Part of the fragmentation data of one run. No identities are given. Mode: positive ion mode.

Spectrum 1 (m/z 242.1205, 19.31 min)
'123.0204','76'
'124.0295','77'
'130.0830','87'
'141.9379','42'
'157.1613','47'
'168.9829','125'
'182.0270','900'
'183.0168','99'
'184.0965','72'
'196.1192','149'
'199.1872','81'
'200.1106','417'
'201.1377','234'
'206.1277','236'
'207.2177','67'
'213.1750','76'
'224.2512','1000'
'225.2184','161'

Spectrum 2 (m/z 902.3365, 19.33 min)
'235.0455','47'
'280.9217','266'
'341.0015','60'
'354.9943','80'
'429.0273','410'
'502.9443','1000'
'615.2784','46'
'739.5211','80'
'740.3291','58'
'740.9733','551'
'743.2917','89'
'795.4946','53'
'816.9852','62'
'817.6900','81'
'827.7357','52'
'838.9285','72'
'839.8165','60'
'841.6931','73'
'842.6395','84'
'883.5688','215'
'884.5915','163'
'885.5034','48'

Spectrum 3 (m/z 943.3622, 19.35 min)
'290.3626','149'
'655.3994','165'
'671.5839','169'
'799.9586','213'
'807.2971','169'
'811.4156','150'
'843.4309','184'
'857.8516','480'
'858.8917','389'
'869.6396','395'
'881.9853','235'
'883.1199','597'
'883.8120','412'
'884.5265','198'
'896.4932','565'
'902.4367','211'
'906.8342','492'
'907.6620','199'
'920.7931','196'
'924.7820','830'
'925.6176','1000'
'926.5928','172'

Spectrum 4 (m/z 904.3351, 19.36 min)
'429.1043','73'
'430.0334','77'
'431.1081','109'
'503.1437','317'
'504.1598','152'
'505.0968','276'
'591.2359','74'
'623.1401','74'
'675.3654','97'
'733.6339','68'
'742.1672','82'
'743.0945','312'
'768.3565','87'
'799.6436','94'
'816.3704','71'
'819.1260','308'
'820.2597','75'
'843.5449','152'
'885.7527','204'
'886.6008','211'
'887.7125','1000'
'895.0231','104'

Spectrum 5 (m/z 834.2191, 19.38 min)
'149.0448','53'
'207.0323','57'
'223.0637','289'
'225.0431','154'
'266.9989','139'
'281.0512','398'
'285.0097','281'
'299.0617','281'
'341.0177','252'
'355.0700','1000'
'359.0287','183'
'371.1012','54'
'429.0882','89'

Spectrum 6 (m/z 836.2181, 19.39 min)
'223.0640','375'
'224.0638','74'
'225.0450','152'
'266.9989','183'
'281.0511','472'
'282.0522','155'
'283.0482','140'
'285.0096','355'
'286.0102','99'
'287.0066','156'
'299.0612','327'
'300.0621','124'
'301.0593','105'
'341.0185','206'
'342.0166','112'
'343.0153','143'
'355.0698','1000'
'356.0701','453'
'357.0675','689'
'359.0293','154'
'360.0247','67'
'361.0257','108'

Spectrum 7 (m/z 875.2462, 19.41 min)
'311.3532','217'
'453.4434','145'
'573.5523','182'
'575.4598','168'
'601.5768','179'
'643.5249','175'
'659.3896','146'
'739.1081','271'
'745.5250','379'
'785.7625','145'
'787.5510','188'
'790.1828','680'
'798.3486','251'
'814.7701','192'
'815.8154','386'
'817.6954','375'
'828.5647','158'
'838.7991','237'
'839.5383','147'
'856.7307','760'
'857.7673','1000'
'867.5219','165'

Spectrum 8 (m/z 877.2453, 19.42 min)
'311.3344','128'
'337.1104','102'
'353.2463','117'
'357.1924','115'
'489.5065','127'
'532.4138','104'
'577.5190','101'
'617.4432','117'
'633.3047','97'
'687.6525','142'
'728.7692','126'
'757.6519','96'
'785.8589','139'
'792.2791','255'
'817.0146','178'
'817.8206','136'
'839.6058','109'
'841.1034','158'
'849.5803','114'
'858.7765','334'
'859.6203','1000'
'860.6763','371'

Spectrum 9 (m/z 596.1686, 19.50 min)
'147.0656','40'
'149.0449','143'
'221.0845','306'
'239.0952','101'
'266.9990','107'
'281.0512','204'
'285.0097','221'
'299.0617','139'
'355.0699','1000'
'400.9845','154'
'415.0369','108'
'418.9951','46'

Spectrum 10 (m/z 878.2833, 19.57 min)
'115.0205','322'
'131.9789','279'
'174.1014','289'
'183.1127','274'
'218.7516','321'
'306.9830','343'
'341.0225','539'
'343.8031','257'
'355.0706','1000'
'359.0318','463'
'445.1894','293'
'558.3533','346'
'565.9314','305'
'753.9306','349'
'838.3068','283'

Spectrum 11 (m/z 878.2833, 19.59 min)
'281.0617','138'
'341.0572','115'
'355.0154','1000'
'371.1006','124'
'429.0265','205'
'445.0767','147'
'503.0757','280'
'519.0660','64'
'576.9826','182'
'814.3141','153'
'815.1229','452'
'860.5633','147'
'861.6081','71'

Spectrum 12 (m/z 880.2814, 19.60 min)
'281.0536','163'
'283.0692','97'
'341.0948','86'
'355.0335','1000'
'356.0627','478'
'357.0651','626'
'371.1039','158'
'429.1167','157'
'430.0751','79'
'431.1069','137'
'445.1768','117'
'447.1748','87'
'503.1478','89'
'504.2084','150'
'505.1484','254'
'578.0452','90'
'579.0781','157'
'815.5586','136'
'816.4936','235'
'817.2062','905'
'861.6071','97'
'862.5464','191'

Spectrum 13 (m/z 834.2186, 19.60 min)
'149.0452','55'
'207.0328','84'
'223.0636','319'
'225.0428','169'
'239.0935','42'
'266.9990','122'
'281.0512','508'
'285.0098','251'
'299.0617','323'
'341.0155','143'
'355.0698','1000'
'357.0708','44'
'359.0281','112'
'371.1033','46'
'371.1692','42'
'429.0887','50'

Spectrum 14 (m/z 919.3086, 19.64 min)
'575.5528','297'
'585.3605','289'
'657.3853','248'
'730.3656','343'
'731.5139','421'
'733.4890','696'
'734.3243','489'
'744.5970','304'
'789.6083','328'
'832.2910','279'
'833.3915','395'
'834.3415','520'
'834.9868','265'
'853.6184','296'
'856.2221','290'
'858.7303','633'
'859.7357','432'
'882.9456','663'
'883.8798','307'
'900.8853','403'
'901.5230','1000'
'902.5612','252'

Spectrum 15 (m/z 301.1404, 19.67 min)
'159.2013','60'
'164.8809','108'
'175.1143','89'
'199.1621','75'
'217.1424','45'
'227.2318','42'
'239.1453','87'
'240.2555','1000'
'241.1142','87'
'245.2072','151'
'253.2622','49'
'255.1803','248'
'259.0221','82'
'283.1340','343'
'284.1007','167'
'292.3227','91'

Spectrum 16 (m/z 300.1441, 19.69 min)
'82.9144','98'
'126.9909','116'
'163.9053','64'
'166.0097','98'
'168.1303','204'
'198.8922','133'
'205.1018','50'
'206.0548','109'
'223.2513','49'
'240.1997','360'
'242.1671','57'
'258.2267','146'
'265.1520','386'
'280.0385','113'
'282.2849','1000'
'283.1129','954'

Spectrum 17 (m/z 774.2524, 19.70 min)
'149.0449','84'
'223.0636','160'
'225.0427','72'
'266.9990','147'
'281.0509','297'
'285.0095','269'
'299.0614','206'
'341.0174','337'
'355.0697','1000'
'359.0283','267'
'371.1001','67'
'429.0882','108'

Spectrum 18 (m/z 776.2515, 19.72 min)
'149.0448','136'
'223.0647','209'
'225.0450','96'
'266.9986','141'
'281.0509','379'
'282.0509','123'
'283.0484','182'
'285.0100','331'
'286.0092','159'
'287.0064','152'
'299.0614','233'
'301.0588','118'
'341.0172','346'
'342.0187','116'
'343.0155','238'
'355.0699','1000'
'356.0702','524'
'357.0677','827'
'359.0291','257'
'360.0275','92'
'361.0258','169'
'431.0840','88'

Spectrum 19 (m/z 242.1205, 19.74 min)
'81.0241','141'
'101.0126','43'
'123.0884','90'
'130.0016','46'
'157.1511','46'
'167.9193','50'
'174.1232','135'
'180.0386','41'
'182.0830','979'
'183.2361','126'
'184.0182','138'
'195.2233','84'
'196.0671','199'
'200.0243','209'
'200.8239','61'
'206.9715','54'
'211.9073','44'
'214.0754','158'
'223.1807','199'
'224.0978','1000'
'225.1998','317'

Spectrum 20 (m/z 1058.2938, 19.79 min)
'266.8161','181'
'280.9617','527'
'281.8756','144'
'340.8242','217'
'341.9588','193'
'354.9509','1000'
'355.9715','324'
'371.0227','295'
'429.0071','513'
'429.9348','510'
'502.9280','309'
'504.0308','480'
'562.9581','190'
'563.9879','218'
'654.0461','151'
'728.0330','165'
'786.0834','155'
'800.0368','154'
'923.0992','153'
'1022.1266','251'
'1024.0935','323'
'1040.8621','162'

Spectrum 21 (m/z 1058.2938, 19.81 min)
'267.0555','123'
'281.0784','269'
'298.9921','133'
'325.1120','74'
'341.0251','253'
'355.0342','1000'
'371.1882','79'
'429.1060','729'
'503.1311','492'
'563.0721','344'
'579.1686','71'
'637.1324','98'
'653.1733','88'
'711.1487','103'
'727.0129','152'
'753.6160','62'
'783.4948','78'
'973.0093','114'
'1021.2332','235'
'1023.1321','208'
'1039.7432','99'
'1040.6223','87'

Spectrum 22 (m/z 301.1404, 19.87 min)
'101.1145','123'
'105.0775','188'
'106.0943','90'
'111.0973','153'
'123.1027','102'
'129.1741','181'
'151.0730','271'
'165.1048','87'
'177.1887','161'
'185.1744','101'
'195.0877','243'
'205.1637','144'
'213.2010','160'
'227.1233','137'
'238.2000','104'
'245.1090','1000'
'253.0615','91'
'255.2725','301'
'259.1429','555'
'283.2030','476'
'284.2229','185'
'285.3152','358'

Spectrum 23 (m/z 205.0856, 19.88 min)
'93.0827','51'
'104.0705','103'
'121.1012','61'
'137.8722','56'
'163.0253','52'
'163.9680','71'
'182.9632','51'
'205.0862','1000'

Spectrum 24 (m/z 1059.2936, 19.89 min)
'280.2799','342'
'281.1173','455'
'282.9565','219'
'341.0430','249'
'342.0616','197'
'355.0501','1000'
'356.0227','917'
'357.1614','564'
'429.0789','191'
'430.1428','502'
'431.1165','352'
'432.0371','247'
'502.1758','210'
'504.1384','371'
'563.8640','309'
'565.1183','226'
'566.0395','280'
'714.0364','327'
'787.1751','211'
'1001.6304','196'
'1023.9939','307'
'1043.6201','337'

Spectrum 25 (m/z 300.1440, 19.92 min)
'114.0099','50'
'127.1272','60'
'137.1642','43'
'154.1863','52'
'167.8766','44'
'169.1850','60'
'179.1813','93'
'192.1098','66'
'226.1564','59'
'237.2646','59'
'239.9668','223'
'263.9114','90'
'265.0273','167'
'272.2633','57'
'282.1934','317'
'283.3255','1000'

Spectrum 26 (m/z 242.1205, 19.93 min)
'98.0909','126'
'106.1248','121'
'123.1175','49'
'147.9908','148'
'159.0684','41'
'165.1835','64'
'169.0473','186'
'182.0572','1000'
'182.9341','84'
'185.1378','66'
'200.1554','145'
'201.1419','55'
'206.1819','67'
'206.9692','69'
'211.1870','50'
'212.2174','50'
'223.2119','190'
'224.1473','962'
'225.1734','500'

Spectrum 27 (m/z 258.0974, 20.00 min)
'110.0548','71'
'110.9469','138'
'112.8635','42'
'137.1691','110'
'147.8440','56'
'158.0948','80'
'160.0709','75'
'168.0914','196'
'173.1906','58'
'181.1537','73'
'184.1455','73'
'186.0617','152'
'190.0026','170'
'199.1320','222'
'200.0765','90'
'214.0874','142'
'217.7655','107'
'223.2023','96'
'224.1053','105'
'230.8916','265'
'240.1908','951'
'241.1616','1000'

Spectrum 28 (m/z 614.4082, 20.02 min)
'415.1322','315'
'529.1204','95'
'554.3809','46'
'556.0806','73'
'579.2877','197'
'585.2644','64'
'596.2854','409'
'597.3217','1000'

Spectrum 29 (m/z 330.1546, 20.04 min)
'138.0812','40'
'145.1815','93'
'165.0799','97'
'175.1328','51'
'177.0448','47'
'186.2219','260'
'207.1017','1000'
'245.0328','52'
'247.0911','63'
'253.1164','67'
'254.0890','42'
'255.2499','55'
'256.2793','95'
'268.2644','259'
'270.2863','68'
'271.2646','126'
'272.2584','119'
'294.1122','59'
'295.1264','67'
'312.2401','215'
'313.1328','490'

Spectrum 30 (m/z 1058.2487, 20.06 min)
'355.0677','476'
'428.9951','440'
'488.9866','139'
'503.0158','214'
'505.0380','134'
'562.9666','1000'
'579.0278','297'
'636.8239','214'
'653.1948','287'
'711.0599','267'
'727.1022','273'
'801.1641','249'
'927.1281','157'
'965.5803','143'
'973.0034','382'
'981.7786','184'
'997.8776','184'
'1000.8664','132'
'1021.9779','505'
'1023.2025','642'
'1039.9022','396'
'1040.8187','322'

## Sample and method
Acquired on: LTQ Velos ETD
Run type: blank
Method: LC-MS/MS lipidomics positive mode
Study: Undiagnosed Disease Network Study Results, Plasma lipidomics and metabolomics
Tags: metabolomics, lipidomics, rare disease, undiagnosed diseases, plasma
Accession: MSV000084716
